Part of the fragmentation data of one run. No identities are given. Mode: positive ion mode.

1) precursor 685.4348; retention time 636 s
685.4360[10000] / 615.4930[6240] / 616.5044[3335] / 617.4962[1011] / 618.4988[847] / 505.3397[587] / 313.2768[486] / 426.3349[480] / 195.1439[455] / 221.1129[404] / 279.1664[404] / 323.1446[398] / 303.2289[367] / 235.1619[360] / 335.2512[360] / 404.2065[360] / 223.0268[354] / 582.5200[354] / 360.2652[341] / 309.1307[335]

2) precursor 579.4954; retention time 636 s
579.4927[10000] / 300.3238[1063] / 562.6275[552] / 323.3355[296] / 537.4153[293] / 577.5569[291] / 268.2956[288] / 200.2045[278] / 177.0587[270] / 200.1888[254] / 270.3177[233] / 308.2940[223] / 326.3492[189] / 284.3286[178] / 540.4253[175] / 281.2916[154] / 161.1269[149] / 295.2929[149] / 428.9853[149] / 541.4195[149] / 217.1844[147] / 223.0851[144]

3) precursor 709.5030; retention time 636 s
641.5093[10000] / 642.5151[5654] / 607.3877[2507] / 495.2702[2152] / 551.3234[1730] / 608.3915[1355] / 337.2742[1350] / 339.2893[1318] / 552.3215[1266] / 496.2665[1178] / 643.5108[1078] / 663.4543[1016] / 641.4470[933] / 551.2462[578] / 495.2113[495] / 412.2959[391] / 123.0436[381] / 283.3233[375] / 663.3887[359] / 191.1806[349] / 183.0513[344] / 439.2510[328]

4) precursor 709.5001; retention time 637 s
641.5095[10000] / 551.3282[2400] / 495.2636[1970] / 642.5134[1880] / 643.5220[1127] / 607.3826[1040] / 439.1975[844] / 641.4605[785] / 552.3405[730] / 663.4502[725] / 219.1755[392] / 361.2607[392] / 613.4664[388] / 387.3257[374] / 707.4617[356] / 177.1408[351] / 496.2641[351] / 664.3668[351] / 608.3910[347] / 641.8603[319] / 339.2913[315] / 123.1224[306]

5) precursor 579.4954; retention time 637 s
579.4938[10000] / 300.3293[1511] / 177.0581[492] / 577.6423[468] / 282.2769[392] / 325.3620[368] / 195.0661[306] / 269.2983[289] / 291.1548[282] / 577.4182[272] / 324.2336[244] / 323.1221[241] / 327.3777[241] / 352.3968[237] / 460.3477[231] / 577.5316[224] / 326.3892[213] / 135.1154[206] / 309.2808[206] / 338.3617[206] / 519.3491[203] / 310.3178[200]

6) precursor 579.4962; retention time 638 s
579.4948[10000] / 300.3269[1559] / 576.6360[682] / 352.3896[485] / 301.3198[448] / 178.0597[426] / 177.0611[415] / 324.3607[374] / 338.3769[363] / 539.4136[356] / 576.4171[293] / 356.3816[278] / 577.4972[278] / 576.5901[256] / 256.2812[244] / 193.2015[241] / 211.0879[241] / 314.1609[237] / 260.1480[222] / 284.2628[215] / 492.5347[215] / 310.3233[211]

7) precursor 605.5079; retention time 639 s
605.5117[10000] / 267.2631[802] / 284.2886[641] / 323.3321[535] / 338.3658[365] / 323.3629[331] / 424.4366[327] / 603.3948[318] / 323.2809[314] / 298.3056[310] / 603.3635[305] / 603.5480[276] / 292.0776[259] / 254.2899[246] / 279.1264[246] / 211.1656[238]

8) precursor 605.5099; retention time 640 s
605.5106[10000] / 267.2690[695] / 323.3336[372] / 172.9798[359] / 125.0568[354] / 284.2804[332] / 285.3143[319] / 563.4232[319] / 338.3809[302] / 371.1669[297] / 340.3876[293] / 533.3498[280] / 565.4376[275] / 603.5651[275] / 151.1505[267] / 589.7018[267] / 161.1313[254] / 231.2178[240] / 282.2933[232] / 296.3326[232]

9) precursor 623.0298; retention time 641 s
540.0070[10000] / 623.0326[9679] / 477.9861[3861] / 620.7027[3508] / 558.0230[3361] / 455.9903[2787] / 413.9757[1885] / 373.9656[1818] / 300.3303[1671] / 620.6274[1543] / 393.9707[1537] / 475.9923[1500] / 351.9653[1379] / 331.9550[1116] / 333.9588[1012] / 395.9769[1007] / 415.9630[915] / 292.9265[909] / 269.9380[884] / 125.9920[836] / 541.0081[817] / 621.5142[805]

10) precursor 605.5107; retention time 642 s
605.5096[10000] / 267.2579[848] / 268.2698[742] / 206.0490[644] / 223.0903[545] / 298.1469[545] / 502.4210[523] / 564.4363[523] / 137.1288[500] / 163.1136[454] / 282.3159[439] / 381.3405[439] / 603.3810[439] / 197.0465[424] / 162.0883[409] / 352.3682[402] / 602.5077[402]

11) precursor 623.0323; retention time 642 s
623.0271[10000] / 540.0070[7269] / 620.7073[3620] / 477.9866[3079] / 475.9913[2641] / 393.9708[2435] / 558.0176[2327] / 300.3243[2186] / 455.9905[1634] / 331.9431[1255] / 415.9714[1141] / 541.0068[1136] / 413.9764[1050] / 621.4254[844] / 620.6519[747] / 289.9440[741] / 395.9767[693] / 309.9548[682] / 247.9279[633] / 351.9632[633] / 434.9627[606] / 290.9291[595]

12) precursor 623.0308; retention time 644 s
540.0076[10000] / 623.0299[8009] / 620.7089[5303] / 477.9907[3573] / 558.0168[3291] / 393.9700[3035] / 541.0051[2533] / 475.9873[2193] / 455.9863[2065] / 413.9678[2053] / 415.9725[1533] / 331.9503[1508] / 351.9610[1411] / 391.9725[1340] / 329.9539[1155] / 300.3242[1116] / 290.9286[1032] / 204.9704[975] / 478.9947[949] / 493.9969[834] / 372.9536[827] / 287.9442[782]

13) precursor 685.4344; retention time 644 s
685.4340[10000] / 505.3374[1681] / 323.1370[1562] / 137.0575[742] / 648.4531[722] / 496.2676[703] / 142.9407[663] / 501.3668[653] / 153.0171[603] / 583.1965[554] / 483.1037[544] / 611.3100[544] / 437.4625[534] / 552.9877[534] / 565.4945[534]

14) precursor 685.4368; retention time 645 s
685.4376[10000] / 505.3424[1616] / 323.1364[1254] / 248.1344[618] / 211.0926[572] / 488.3880[563] / 683.6390[563] / 259.0905[536] / 547.5187[527] / 239.1051[518] / 167.0322[509] / 359.0272[509] / 468.4620[490] / 625.0653[490] / 289.2034[481] / 536.6013[481]

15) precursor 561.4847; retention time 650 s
561.4811[10000] / 559.5197[3240] / 282.2829[1165] / 112.1260[600] / 261.1460[600] / 140.1383[591] / 312.3680[565] / 109.1065[548] / 291.1153[523] / 113.0920[514] / 257.1064[514] / 284.2925[506] / 559.3770[488] / 256.2727[480] / 307.1582[480] / 541.3677[480] / 340.3967[454]

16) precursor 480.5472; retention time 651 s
480.5463[10000] / 282.3124[4248] / 201.1612[1075] / 228.2711[988] / 229.2645[935] / 338.3742[656] / 236.2158[612] / 256.2959[603] / 217.0362[586] / 371.1303[586] / 274.2760[559] / 254.2038[533] / 295.1010[533] / 356.3789[533] / 461.3207[525] / 242.2537[507] / 296.3012[507] / 268.2992[498] / 129.1315[490] / 282.2804[481] / 478.3704[472] / 251.0862[463]

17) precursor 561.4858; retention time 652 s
561.4828[10000] / 559.5129[5688] / 284.2991[1622] / 312.3627[1355] / 256.3013[1144] / 284.3373[1089] / 558.5073[1089] / 147.0434[1033] / 219.1744[989] / 357.0677[800] / 559.3934[767] / 256.2578[700] / 281.9572[689] / 123.1180[667] / 559.4387[645] / 309.0222[622] / 374.1247[622] / 545.3160[622] / 135.1212[600] / 149.1371[589] / 433.3612[589]

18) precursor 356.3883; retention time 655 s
354.4077[10000] / 310.3481[2861] / 300.3244[1545] / 311.3487[1219] / 268.2942[433] / 282.3124[381] / 301.3338[343] / 118.1243[319] / 256.3000[267] / 286.2693[263] / 312.3568[263] / 254.2773[256] / 114.1354[253] / 146.0657[243] / 221.1408[229] / 284.2842[222] / 286.3112[222] / 273.3049[218] / 284.3347[211] / 142.1586[208] / 213.2392[208] / 297.3275[204]

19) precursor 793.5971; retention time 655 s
793.5917[10000] / 513.3481[4651] / 195.1001[2188] / 621.4795[1036] / 491.3793[875] / 514.3677[676] / 196.0992[614] / 163.1461[591] / 599.4931[568] / 664.2360[560] / 600.5049[545] / 145.1111[537] / 277.1411[522] / 135.1213[507] / 396.2810[499] / 194.1614[491] / 103.0138[461] / 357.1810[461] / 631.2141[461] / 121.1025[453] / 197.0974[437] / 217.2080[422]

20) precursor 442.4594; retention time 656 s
338.3763[10000] / 356.3901[8345] / 340.3945[5654] / 341.3968[2377] / 339.3856[2168] / 424.4431[1832] / 300.3230[1382] / 425.4470[1340] / 340.3318[1047] / 140.0276[932] / 326.3890[880] / 352.3968[859] / 354.3906[806] / 198.2173[786] / 394.4594[754] / 424.4050[743] / 116.1118[701] / 383.3763[701] / 193.0849[691] / 102.0947[670] / 324.3671[649] / 358.3893[649]

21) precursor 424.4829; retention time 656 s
424.4865[10000] / 300.3271[4739] / 272.2903[2334] / 338.3770[1764] / 254.2884[1077] / 422.4557[945] / 282.3206[656] / 256.3029[648] / 256.2750[601] / 371.3728[562] / 157.1427[554] / 284.3316[547] / 97.0989[508] / 121.0420[484] / 296.3289[476] / 181.0805[468] / 246.1164[437] / 336.3663[429]

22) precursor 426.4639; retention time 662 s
424.4914[10000] / 300.3276[3340] / 284.3305[1301] / 254.2870[1194] / 340.3560[1126] / 256.3080[952] / 272.2903[854] / 255.2791[815] / 282.3172[796] / 163.1219[718] / 172.2091[709] / 301.3336[621] / 378.4039[621] / 356.3836[592] / 185.0280[583] / 271.3310[583] / 295.1501[583] / 331.3452[573] / 111.0866[553] / 197.0704[553] / 211.0958[553] / 296.3305[544]

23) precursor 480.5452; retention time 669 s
480.5491[10000] / 356.3855[3188] / 282.3163[1660] / 352.3579[1243] / 338.3741[1135] / 284.3232[919] / 300.3236[857] / 354.3735[672] / 228.2699[649] / 100.0798[579] / 225.0747[517] / 168.1861[494] / 257.2971[494] / 431.1577[471] / 176.9820[456] / 286.3020[456] / 435.4796[448] / 477.2929[448] / 284.2914[432]

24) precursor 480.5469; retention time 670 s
480.5462[10000] / 356.3862[2683] / 352.3522[1539] / 357.3957[1079] / 336.3725[1047] / 339.3796[936] / 286.3065[706] / 370.3657[690] / 200.2025[674] / 282.3153[651] / 257.3098[643] / 343.1176[635] / 338.3794[516] / 354.3723[492] / 309.3313[476] / 158.1508[468] / 168.1789[460] / 265.0975[460] / 166.0972[452] / 478.4788[452] / 160.1649[444] / 251.1183[444]

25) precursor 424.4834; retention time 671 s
424.4865[10000] / 256.2982[1470] / 300.3223[1432] / 172.2051[827] / 190.9995[605] / 282.3156[574] / 284.3310[551] / 184.2011[536] / 133.1031[528] / 142.1334[513] / 216.2415[498] / 340.3875[490] / 107.0869[459] / 369.3917[459] / 268.3008[414]

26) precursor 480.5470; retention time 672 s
480.5481[10000] / 356.3886[4897] / 357.3920[2786] / 352.3583[1437] / 300.3280[1254] / 282.3080[1119] / 354.3632[968] / 338.3698[897] / 353.3586[809] / 370.3732[643] / 100.0735[587] / 300.2961[587] / 256.3026[532] / 339.3755[532] / 110.0621[476] / 322.3471[460] / 225.2210[452] / 296.3020[452] / 125.1334[444] / 197.0773[421] / 353.3985[421]

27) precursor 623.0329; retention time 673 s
623.0323[10000] / 540.0048[8295] / 300.3304[4829] / 477.9859[3603] / 620.6988[3387] / 393.9711[3338] / 558.0151[3209] / 413.9765[2536] / 475.9903[2410] / 455.9735[2093] / 415.9703[1936] / 331.9520[1609] / 254.9241[1461] / 353.9578[1442] / 541.0069[1442] / 329.9550[1194] / 414.9769[997] / 352.9440[987] / 125.9914[977] / 539.9001[928] / 203.9561[918] / 349.9643[908]

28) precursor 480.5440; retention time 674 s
480.5492[10000] / 356.3885[5117] / 300.3223[1287] / 354.3664[904] / 282.3127[810] / 338.3743[810] / 352.3608[651] / 357.3925[637] / 203.1542[571] / 267.2660[535] / 284.2964[492] / 100.1095[448] / 259.1038[441] / 478.5217[441] / 286.3126[434] / 123.1100[412] / 286.2710[398] / 465.4550[398] / 311.3692[390]

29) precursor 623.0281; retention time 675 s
623.0328[10000] / 540.0059[9065] / 477.9841[4811] / 558.0157[3433] / 620.7021[3374] / 393.9730[3219] / 455.9808[3140] / 475.9932[2891] / 300.3230[2341] / 351.9571[1687] / 331.9466[1557] / 620.6188[1463] / 353.9556[1282] / 333.9504[1162] / 413.9652[1111] / 290.9246[1059] / 541.0039[1059] / 457.9946[1050] / 151.1464[1015] / 541.0387[981] / 415.9676[929] / 602.0134[903]

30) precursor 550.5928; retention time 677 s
550.5865[10000] / 296.3264[2153] / 272.2935[1412] / 534.5862[1064] / 356.3839[889] / 548.5726[820] / 224.2247[793] / 242.2856[776] / 319.2354[750] / 285.3274[724] / 133.1015[610] / 158.9640[610] / 184.2081[558] / 547.3474[549] / 230.1534[497] / 294.3199[488] / 266.2810[479] / 339.3589[479] / 547.4297[479] / 420.3387[471]

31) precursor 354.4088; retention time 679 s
354.4075[10000] / 181.0994[333] / 149.1061[327] / 221.1163[288] / 224.0992[288] / 136.0760[278] / 338.3417[278] / 237.0395[273] / 217.0762[268] / 179.1795[263]

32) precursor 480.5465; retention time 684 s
480.5440[10000] / 356.3849[2346] / 357.3861[1792] / 195.1799[740] / 300.3302[681] / 156.1426[639] / 427.4576[563] / 358.3824[530] / 370.3783[505] / 198.1842[496] / 175.1463[488] / 339.3813[488] / 218.1923[479] / 219.1081[479] / 441.1527[463] / 282.3104[454] / 343.0256[454] / 310.2991[446] / 394.3823[446]

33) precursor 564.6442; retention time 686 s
564.6431[10000] / 310.3113[4978] / 282.2798[4841] / 299.3084[989] / 311.3147[922] / 327.3362[797] / 281.2934[723] / 309.3283[607] / 283.2827[580] / 328.3545[200] / 284.3283[164] / 282.2238[136] / 561.4027[100] / 340.3977[88] / 300.3192[87] / 312.3614[85] / 285.3279[81] / 562.6125[70] / 256.3053[59] / 312.3244[59] / 294.2779[56] / 309.2624[54]

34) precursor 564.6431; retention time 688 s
564.6433[10000] / 310.3093[5088] / 282.2800[4724] / 311.3105[1154] / 283.2823[1039] / 309.3243[737] / 327.3371[517] / 281.2931[456] / 299.3057[443] / 328.3468[215] / 284.3319[188] / 300.3095[186] / 284.2907[128] / 312.3040[106] / 562.6292[104] / 340.3883[98] / 256.2989[83] / 285.3339[78] / 298.3226[78] / 313.3719[76] / 312.3605[69] / 131.0816[57]

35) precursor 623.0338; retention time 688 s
623.0319[10000] / 620.7042[9605] / 540.0109[9318] / 415.9676[4942] / 393.9739[4286] / 300.3272[4118] / 477.9834[4080] / 558.0247[3474] / 475.9980[3321] / 455.9912[2884] / 331.9558[2536] / 352.9548[1918] / 478.9841[1750] / 333.9455[1737] / 541.0078[1673] / 351.9564[1647] / 413.9767[1596] / 282.3183[1442] / 311.0009[1274] / 290.9272[1171] / 457.9869[1068] / 248.9302[1042]

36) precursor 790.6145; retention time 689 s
722.6309[10000] / 723.6318[4600] / 420.2676[2224] / 723.5677[676] / 724.6425[582] / 421.2689[516] / 725.6342[324] / 722.8258[258] / 722.5239[247] / 513.3517[241] / 164.0373[209] / 607.3870[192] / 402.2551[185]

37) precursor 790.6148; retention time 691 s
722.6268[10000] / 723.6258[5684] / 420.2679[2656] / 724.6283[1180] / 421.2667[821] / 187.0356[430] / 362.2597[371] / 725.6290[344] / 494.4011[328] / 491.3670[309] / 723.5452[270] / 193.0829[242] / 704.6382[227] / 725.6730[223] / 235.0921[207] / 722.7714[207] / 722.9484[207]

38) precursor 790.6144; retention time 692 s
722.6295[10000] / 723.6339[5122] / 420.2657[1642] / 724.6428[878] / 421.2713[629] / 120.9835[398] / 723.5408[378] / 362.2671[317] / 187.0350[292] / 235.0966[279] / 725.6406[250] / 128.1449[208] / 491.3682[176] / 557.0159[170]

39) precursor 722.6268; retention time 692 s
722.6229[10000] / 356.3892[1283] / 340.2806[878] / 157.1762[658] / 300.3253[624] / 95.0852[616] / 316.1343[574] / 121.0799[506] / 607.3867[506] / 565.6364[490] / 685.4350[464]

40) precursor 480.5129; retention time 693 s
480.5111[10000] / 228.2341[1691] / 356.3936[1055] / 282.3147[690] / 300.3281[595] / 426.4678[581] / 257.2668[555] / 130.1294[541] / 370.3744[527] / 240.0657[480] / 326.3413[467] / 256.2953[460] / 328.3552[453] / 226.2486[426] / 161.0127[392] / 165.0540[385] / 338.3782[385] / 407.1065[365] / 478.4479[365]

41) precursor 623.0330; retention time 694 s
540.0065[10000] / 623.0344[9822] / 620.7003[6691] / 477.9871[6571] / 300.3272[3589] / 558.0182[3448] / 393.9745[2939] / 455.9794[2570] / 413.9744[2365] / 245.9361[1605] / 475.9980[1605] / 415.9679[1551] / 289.0022[1432] / 329.9576[1128] / 371.9653[1116] / 311.9523[1030] / 619.4690[1020] / 373.9630[997] / 351.9442[987] / 477.0123[911] / 289.9775[889] / 287.9446[857]

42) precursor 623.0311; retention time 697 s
623.0315[10000] / 540.0020[7394] / 300.3268[6338] / 620.7090[5741] / 455.9915[3094] / 477.9898[3082] / 558.0129[3007] / 393.9672[2680] / 333.9544[1688] / 415.9756[1656] / 349.9590[1558] / 331.9691[1405] / 125.9931[1264] / 282.3194[980] / 493.9769[959] / 353.9599[948] / 619.6678[926] / 208.9767[904] / 560.0354[828] / 475.9901[784] / 541.9962[784] / 99.0080[752]

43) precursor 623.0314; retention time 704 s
540.0034[10000] / 623.0331[8973] / 477.9886[6599] / 620.7076[5507] / 300.3296[2461] / 395.9622[2042] / 558.0137[1968] / 393.9653[1729] / 455.9873[1696] / 475.9930[1456] / 353.9517[1257] / 329.9714[1099] / 269.9378[1058] / 413.9755[1047] / 540.9998[1037] / 267.9408[1016] / 352.9381[995] / 301.3259[942] / 331.9502[911] / 290.9328[817] / 351.9617[796] / 204.9687[785]

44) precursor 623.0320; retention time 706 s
623.0319[10000] / 540.0034[8277] / 620.7057[6565] / 558.0193[3970] / 413.9770[3859] / 477.9849[3065] / 329.9521[2365] / 393.9697[2221] / 300.3245[2207] / 455.9882[1955] / 292.9260[1738] / 475.9968[1544] / 415.9765[1472] / 433.9830[1400] / 395.9668[1351] / 269.9388[1183] / 284.3283[1183] / 289.9553[1122] / 373.9739[965] / 559.0216[953] / 353.9576[905] / 391.9691[905]

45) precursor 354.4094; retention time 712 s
354.4075[10000] / 338.3751[955] / 279.1543[674] / 115.9670[562] / 187.0311[552]

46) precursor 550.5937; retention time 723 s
550.5872[10000] / 356.3898[1260] / 296.3292[1142] / 282.3145[731] / 298.2975[642] / 267.2700[613] / 272.3003[585] / 298.3336[467] / 163.1517[345] / 353.3660[288] / 548.2822[288] / 297.3480[283] / 378.2346[283] / 505.2524[278] / 291.2386[274] / 237.1040[269] / 314.3136[250] / 344.9394[250]

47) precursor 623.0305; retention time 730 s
540.0058[10000] / 623.0332[8248] / 477.9878[4109] / 558.0164[3361] / 620.7030[2131] / 475.9933[2078] / 455.9848[1996] / 393.9734[1578] / 541.0059[1555] / 415.9707[1513] / 413.9759[1485] / 331.9540[1198] / 351.9589[983] / 457.9843[667] / 329.9539[593] / 311.9516[551] / 289.9410[526] / 478.9853[484] / 269.9357[452] / 395.9671[451] / 333.9515[447] / 300.3255[426]

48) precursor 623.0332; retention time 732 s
623.0323[10000] / 540.0067[7712] / 477.9897[3814] / 558.0157[3679] / 620.7044[2616] / 475.9923[2296] / 393.9706[2004] / 455.9872[1536] / 413.9784[1413] / 415.9703[1397] / 331.9545[1380] / 457.9879[1094] / 373.9651[746] / 541.0082[743] / 351.9619[708] / 494.0001[674] / 287.9425[584] / 353.9572[546] / 349.9612[544] / 620.6407[536] / 395.9683[493] / 411.9836[441]

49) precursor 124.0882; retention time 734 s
124.0875[10000] / 107.0616[1489] / 108.0810[809] / 121.0879[670] / 122.0966[273]

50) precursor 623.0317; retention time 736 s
540.0051[10000] / 623.0300[9547] / 477.9895[4094] / 558.0149[2531] / 393.9705[2387] / 475.9937[1717] / 413.9713[1710] / 541.0052[943] / 415.9689[935] / 455.9851[935] / 287.9452[884] / 331.9509[884] / 226.9523[787] / 333.9491[776] / 373.9641[644] / 351.9584[538] / 457.9757[473] / 620.7033[473] / 478.9813[472] / 289.9411[462] / 311.9502[416] / 352.9439[395]

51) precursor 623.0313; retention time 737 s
540.0042[10000] / 623.0319[9640] / 477.9864[4486] / 558.0189[3552] / 475.9931[2781] / 393.9721[2654] / 455.9860[2566] / 413.9793[1777] / 331.9532[1521] / 415.9715[1239] / 541.0134[1213] / 351.9584[1085] / 289.9402[900] / 125.9923[737] / 287.9455[684] / 333.9477[647] / 478.9867[639] / 269.9356[631] / 216.9224[616] / 290.9223[585] / 391.9771[582] / 349.9675[568]

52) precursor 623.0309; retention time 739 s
623.0333[10000] / 540.0074[9788] / 477.9885[3738] / 558.0161[3620] / 393.9706[2779] / 475.9926[2630] / 455.9837[1984] / 413.9745[1699] / 415.9734[1267] / 351.9603[945] / 541.0109[932] / 457.9868[741] / 353.9561[726] / 289.9439[720] / 311.9431[650] / 331.9542[601] / 287.9473[553] / 216.9258[513] / 290.9290[483] / 329.9549[446] / 352.9394[437] / 493.9996[405]

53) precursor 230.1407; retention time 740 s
230.1399[10000] / 124.0875[4097] / 149.0827[3989] / 107.0625[2649] / 148.0870[2150] / 189.1113[1054] / 213.1114[571] / 108.0621[441] / 172.0888[441] / 190.1168[395] / 125.0888[318] / 170.0582[303] / 121.0692[287] / 119.9745[261] / 176.1082[257] / 152.9552[249] / 108.8675[238] / 150.0551[222] / 175.0993[215] / 157.0623[211]

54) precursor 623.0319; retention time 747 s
540.0052[10000] / 623.0323[9071] / 477.9889[3914] / 558.0162[3433] / 393.9704[2327] / 455.9872[2306] / 475.9924[2253] / 413.9761[1749] / 331.9532[1339] / 415.9714[1263] / 351.9599[1120] / 541.0090[1086] / 289.9428[741] / 457.9874[498] / 373.9655[491] / 329.9589[472] / 291.9410[454] / 353.9519[449] / 478.9874[449] / 333.9475[444] / 559.0204[423] / 290.9270[423]

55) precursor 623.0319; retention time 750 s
540.0067[10000] / 623.0325[9801] / 477.9891[3749] / 558.0175[3141] / 393.9709[2100] / 455.9897[1820] / 475.9939[1814] / 415.9709[1430] / 413.9769[1356] / 541.0096[1227] / 331.9534[1141] / 351.9599[861] / 457.9836[747] / 289.9441[651] / 353.9571[564] / 478.9903[459] / 373.9647[423] / 269.9364[417] / 333.9485[403] / 291.9384[389] / 395.9670[384]

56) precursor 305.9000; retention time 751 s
226.8950[10000] / 172.8628[1498] / 208.8861[1305] / 224.8995[1254] / 215.8969[1229] / 225.8993[1204] / 254.8864[1086] / 236.8864[1077] / 282.8838[1061] / 198.8960[1019] / 190.8726[959] / 253.8981[909] / 238.9143[850] / 188.8762[757] / 180.8848[715] / 249.8984[673] / 226.8614[665] / 177.0099[631] / 207.9054[606] / 165.0942[581] / 235.8862[581] / 206.8950[573]

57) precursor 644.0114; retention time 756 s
644.0092[10000] / 602.0252[1515] / 622.0298[1114] / 560.3809[886] / 540.0109[765] / 425.3584[742] / 603.0302[728] / 639.9642[704] / 566.7523[651] / 266.8983[598] / 268.8642[598] / 455.9904[598] / 481.8724[568] / 582.0027[553] / 492.6839[523] / 344.8739[515] / 254.9345[500] / 518.0081[485] / 214.9117[462] / 236.9134[462] / 334.7919[462] / 434.2344[462]

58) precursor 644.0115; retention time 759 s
644.0148[10000] / 602.0205[3425] / 250.9364[2448] / 517.9947[988] / 270.9867[924] / 262.9328[914] / 240.9551[830] / 414.9605[830] / 601.9726[788] / 476.0051[778] / 487.7225[767] / 582.0175[767] / 266.9056[756] / 394.9358[756] / 255.9178[746] / 466.7301[735] / 554.8791[724] / 641.0067[704] / 232.9259[693] / 271.9392[693] / 521.9958[693] / 433.2343[683]

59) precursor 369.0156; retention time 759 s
248.9025[10000] / 270.9790[8335] / 124.0871[7964] / 162.0072[6978] / 243.9419[5615] / 170.1150[5186] / 239.0414[4875] / 328.2225[4629] / 236.8371[4260] / 263.0920[4260] / 292.9188[4260] / 203.9612[4197] / 264.3103[4197] / 275.1708[4136] / 238.9141[4011] / 282.8965[3950]

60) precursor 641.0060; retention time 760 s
602.0242[10000] / 622.0247[3665] / 603.0199[1860] / 641.0079[1860] / 250.9441[1523] / 637.9727[1510] / 214.9155[1334] / 284.9077[1078] / 519.9930[1078] / 516.9711[1064] / 576.7427[1024] / 355.9070[1011] / 517.1715[944] / 530.9068[944] / 511.7196[930] / 178.9763[916] / 430.1490[876] / 562.3302[862] / 604.0244[849] / 501.7318[836] / 275.0096[822] / 342.8352[782]

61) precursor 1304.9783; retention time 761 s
701.9612[10000] / 703.9647[5493] / 622.0381[3584] / 1304.9807[2012] / 705.9845[1010] / 1038.6333[954] / 702.9502[851] / 683.9476[842] / 704.9600[804] / 715.7979[795] / 851.9425[729] / 701.8983[692] / 1045.5660[692] / 296.8857[674] / 644.0213[646] / 845.5535[636] / 781.1154[617] / 292.9195[608] / 1143.1926[589] / 899.8320[571] / 753.0250[552] / 712.0008[543]

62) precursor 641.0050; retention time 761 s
602.0220[10000] / 603.0361[872] / 622.0284[818] / 540.0089[792] / 641.0031[717] / 517.9928[712] / 637.9722[573] / 601.9029[519] / 638.9789[492] / 582.0051[487] / 591.6758[428] / 232.9264[423] / 443.1246[353] / 631.4909[353] / 230.8352[348] / 331.2908[342] / 481.7423[342] / 597.7660[342] / 294.8676[337] / 250.9320[332] / 258.9255[326] / 341.0807[316]

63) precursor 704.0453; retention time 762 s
644.0096[10000] / 622.0257[2563] / 602.0187[2468] / 582.0220[1385] / 645.0283[1052] / 540.0070[969] / 473.2216[875] / 597.7228[854] / 698.0967[854] / 679.9769[823] / 414.9688[802] / 685.9838[792] / 521.2153[781] / 248.0017[771] / 443.1590[771] / 616.9462[760] / 592.6597[740] / 559.1429[698] / 603.0294[698] / 551.3243[687] / 559.9745[677] / 589.2998[677]

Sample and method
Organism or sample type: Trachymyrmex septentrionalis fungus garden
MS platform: maXis
Study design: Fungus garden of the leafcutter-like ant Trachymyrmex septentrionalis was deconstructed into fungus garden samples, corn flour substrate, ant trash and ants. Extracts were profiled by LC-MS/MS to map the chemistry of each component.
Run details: material: fungus garden; extract: dichloromethane:methanol 2:1; method: C18 reversed phase, ESI positive, maXis Q-TOF
Data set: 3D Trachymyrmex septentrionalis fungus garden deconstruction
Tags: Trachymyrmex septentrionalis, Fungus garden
